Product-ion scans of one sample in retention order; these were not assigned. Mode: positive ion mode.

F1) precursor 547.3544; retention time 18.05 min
- (530.3605 0.457)
- (484.3554 0.280)
- (471.3160 1.000)
- (441.3319 0.771)
- (427.2777 0.110)
- (424.3149 0.176)
- (413.2683 0.187)
- (399.2595 0.140)
- (396.3157 0.417)
- (383.2625 0.290)
- (378.2272 0.258)
- (366.2875 0.108)
- (352.2110 0.089)
- (339.2662 0.105)

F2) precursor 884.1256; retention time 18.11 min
- (867.0463 0.103)
- (528.0713 0.075)
- (510.1015 1.000)
- (339.9846 0.131)

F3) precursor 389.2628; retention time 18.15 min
- (343.2035 0.102)
- (333.1588 0.063)
- (319.1643 0.088)
- (315.8014 0.042)
- (315.1976 1.000)
- (129.0517 0.151)

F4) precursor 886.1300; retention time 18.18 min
- (868.9944 0.254)
- (574.4014 0.031)
- (530.1771 0.068)
- (528.1317 0.070)
- (512.0962 1.000)
- (511.0909 0.253)
- (510.0947 0.861)
- (341.9840 0.111)
- (340.9900 0.036)
- (340.0325 0.152)

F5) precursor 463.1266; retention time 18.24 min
- (435.3215 0.518)
- (427.2870 0.319)
- (417.3315 0.918)
- (393.1818 0.238)
- (389.1778 0.358)
- (375.2830 1.000)
- (363.1739 0.226)
- (351.2012 0.308)
- (333.2370 0.432)
- (329.2439 0.515)
- (315.2259 0.397)
- (308.2928 0.226)
- (197.0192 0.458)
- (140.9939 0.266)

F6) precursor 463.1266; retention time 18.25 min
- (446.2186 0.209)
- (445.2919 1.000)
- (444.2607 0.142)
- (435.3004 0.321)
- (431.3756 0.521)
- (427.2643 0.339)
- (420.3163 0.459)
- (419.2902 0.160)
- (417.3527 0.493)
- (407.1866 0.780)
- (393.2239 0.144)
- (389.1484 0.644)
- (381.2879 0.307)
- (196.9641 0.300)

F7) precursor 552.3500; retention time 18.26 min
- (509.2596 0.193)
- (411.2833 0.168)
- (389.3018 0.281)
- (186.0762 0.230)
- (185.0755 0.351)
- (184.0719 1.000)
- (164.0070 0.222)
- (120.9651 0.178)

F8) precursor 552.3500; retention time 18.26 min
- (535.4584 0.062)
- (534.2790 0.066)
- (509.9133 0.037)
- (509.2635 1.000)
- (429.2811 0.060)
- (411.2953 0.065)
- (186.0102 0.172)
- (185.0183 0.245)
- (184.0243 0.598)
- (163.9499 0.054)

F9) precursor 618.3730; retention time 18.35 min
- (601.4037 1.000)
- (600.4020 0.344)
- (588.3333 0.082)
- (583.5329 0.103)
- (582.7314 0.067)
- (575.5153 0.130)
- (574.4794 0.087)
- (573.4708 0.174)
- (531.3460 0.424)
- (475.2891 0.071)
- (461.2682 0.068)
- (336.1677 0.069)
- (335.3354 0.088)
- (291.3110 0.092)

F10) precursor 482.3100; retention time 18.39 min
- (465.3499 0.477)
- (464.3284 0.169)
- (426.2528 0.044)
- (341.2879 1.000)
- (340.3006 0.163)
- (339.2828 0.198)
- (283.1447 0.184)

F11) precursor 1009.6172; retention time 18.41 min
- (992.4894 0.051)
- (991.4453 0.139)
- (982.2634 0.031)
- (974.6123 0.045)
- (967.0370 0.031)
- (963.4937 0.031)
- (946.6094 0.033)
- (936.4126 0.031)
- (924.5918 0.053)
- (751.4308 0.053)
- (530.3964 1.000)
- (480.3519 0.208)
- (389.2587 0.476)
- (339.2950 0.206)

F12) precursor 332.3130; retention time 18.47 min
- (315.2667 0.033)
- (314.3032 0.693)
- (288.2728 0.031)
- (284.2861 1.000)
- (271.2904 0.086)
- (270.3109 0.045)
- (261.2702 0.032)
- (245.2691 0.049)
- (122.0715 0.672)
- (118.0258 0.043)

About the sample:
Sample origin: Homo sapiens
MS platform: LTQ Orbitrap Velos
Preparation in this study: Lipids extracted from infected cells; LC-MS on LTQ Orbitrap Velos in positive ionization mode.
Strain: 2B4
Material: cells
Method: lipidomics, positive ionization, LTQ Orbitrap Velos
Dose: MOI 5
Time: 48 h post-infection
Treatment: icSARS-CoV delta ORF6 mutant infection
Title: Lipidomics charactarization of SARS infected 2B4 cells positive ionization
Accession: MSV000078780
